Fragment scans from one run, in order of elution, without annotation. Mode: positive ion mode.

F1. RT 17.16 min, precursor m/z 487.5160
> 15 % at m/z 471.2461	305.1034.
≤ 15 % at m/z 485.4668	468.4540	441.2823	307.1227	306.1152	243.1039	175.0441	163.0811.

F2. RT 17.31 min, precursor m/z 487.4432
> 15 % at m/z 471.2366	469.3823	305.0819.
≤ 15 % at m/z 485.3138	420.7743	330.1158	315.1458	306.2138	303.1154	160.9774.

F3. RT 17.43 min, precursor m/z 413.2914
> 15 % at m/z 396.0503	395.2238	393.2664	341.2740	301.0580	289.1302	284.1791	258.9459	244.9253	217.0189.

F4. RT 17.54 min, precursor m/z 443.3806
> 15 % at m/z 373.2369	308.8095	306.8025	261.1079	226.8773.
≤ 15 % at m/z 441.3257	427.3106	425.2464	317.2783	262.0319.

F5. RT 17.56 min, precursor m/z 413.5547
> 15 % at m/z 396.2727	395.2891	384.3116	355.7408	341.3513	301.0231	273.0158	259.0711	226.8842	217.0305.

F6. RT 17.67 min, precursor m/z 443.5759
> 15 % at m/z 425.1498	308.8066	306.8341	261.1141.
≤ 15 % at m/z 427.2235	420.7343	415.1383	402.9488	226.8585	217.0665.

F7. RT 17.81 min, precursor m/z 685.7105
> 15 % at m/z 683.3994	668.6609	666.4767	641.4415	640.2537	557.7094	515.3230	514.3333	513.3365	405.2082.

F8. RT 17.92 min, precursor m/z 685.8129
> 15 % at m/z 669.5881	668.6756	668.4333	667.3796	666.5644	641.3605	640.3319	513.4291	513.2467	405.2022.

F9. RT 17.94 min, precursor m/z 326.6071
> 15 % at m/z 186.2096.
≤ 15 % at m/z 306.9085	302.8259	302.1118	266.0960	234.9049	232.9020	227.0566	187.2273	184.2255.

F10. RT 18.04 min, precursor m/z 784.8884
> 15 % at m/z 779.5654	769.9492	765.4933	764.8193	758.8575	600.4535	599.4446	503.2721	502.3867	418.2125.

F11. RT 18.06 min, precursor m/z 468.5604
> 15 % at m/z 432.2278	426.7491	420.2659	341.1786	339.1432	338.0746	337.1199	335.1183	327.1441	299.2093.

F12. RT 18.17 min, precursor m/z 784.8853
> 15 % at m/z 781.5902	779.4242	774.9905	768.4297	765.4088	765.0031	717.3113	613.3413	598.5109	501.3460.

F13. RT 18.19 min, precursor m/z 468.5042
> 15 % at m/z 433.2404	426.2685	405.3131	355.0381	339.2249	338.1906	337.1758	335.1045	326.1517	311.1431.

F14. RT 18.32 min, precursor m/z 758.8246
> 15 % at m/z 742.1331	739.5478	739.0424	736.9458	735.0892	716.4017	715.9604	601.5500	589.8552	311.0925.

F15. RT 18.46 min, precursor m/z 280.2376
> 15 % at m/z 182.0273	180.0125.
≤ 15 % at m/z 261.8928	249.0702	248.1374	205.1560	153.0776	150.0316	149.0160	120.0443.

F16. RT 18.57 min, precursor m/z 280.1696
> 15 % at m/z 182.0478	180.0369.
≤ 15 % at m/z 276.8389	275.9340	260.0457	249.0274	181.0226	177.9817	153.0407	120.0227.

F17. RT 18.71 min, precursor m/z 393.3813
> 15 % at m/z 377.1136	352.0281	335.1221	333.0221	321.1233	269.1550	268.1355	267.1294	249.0386	149.0182.

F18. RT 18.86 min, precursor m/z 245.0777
> 15 % at m/z 217.0470	215.1104	172.9539	120.0345.
≤ 15 % at m/z 222.0188	201.9699	195.9881	188.9162	186.1699	170.9900.

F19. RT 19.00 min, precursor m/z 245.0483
> 15 % at m/z 217.1484	172.9603	120.0710.
≤ 15 % at m/z 242.9501	215.1651	210.8746	209.0767	201.8932	170.9556	161.1214.

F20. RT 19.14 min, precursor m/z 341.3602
> 15 % at m/z 323.7109	322.2584	319.1478	310.1155	245.1781	187.0652	165.0119	137.1122	113.1156	109.0900.

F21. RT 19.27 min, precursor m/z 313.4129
> 15 % at m/z 295.2144	293.9040	268.2859	258.1841	257.2499	239.0143	237.2550	165.0910	123.0533	109.1210.

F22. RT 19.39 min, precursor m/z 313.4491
> 15 % at m/z 295.1173	294.1281	285.8195	283.7857	257.1797	251.9282	214.9977	165.9592	125.0806	109.1376.

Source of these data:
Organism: Fungi
MS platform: amaZon X
Preparation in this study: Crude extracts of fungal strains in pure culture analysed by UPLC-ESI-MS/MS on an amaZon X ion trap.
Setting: root endosphere isolate
Method: UPLC-ESI-MS/MS, amaZon X
Material: crude extract of pure fungal culture
Study: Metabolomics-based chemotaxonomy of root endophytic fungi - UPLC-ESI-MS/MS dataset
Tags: Endophytes, Fungi
MassIVE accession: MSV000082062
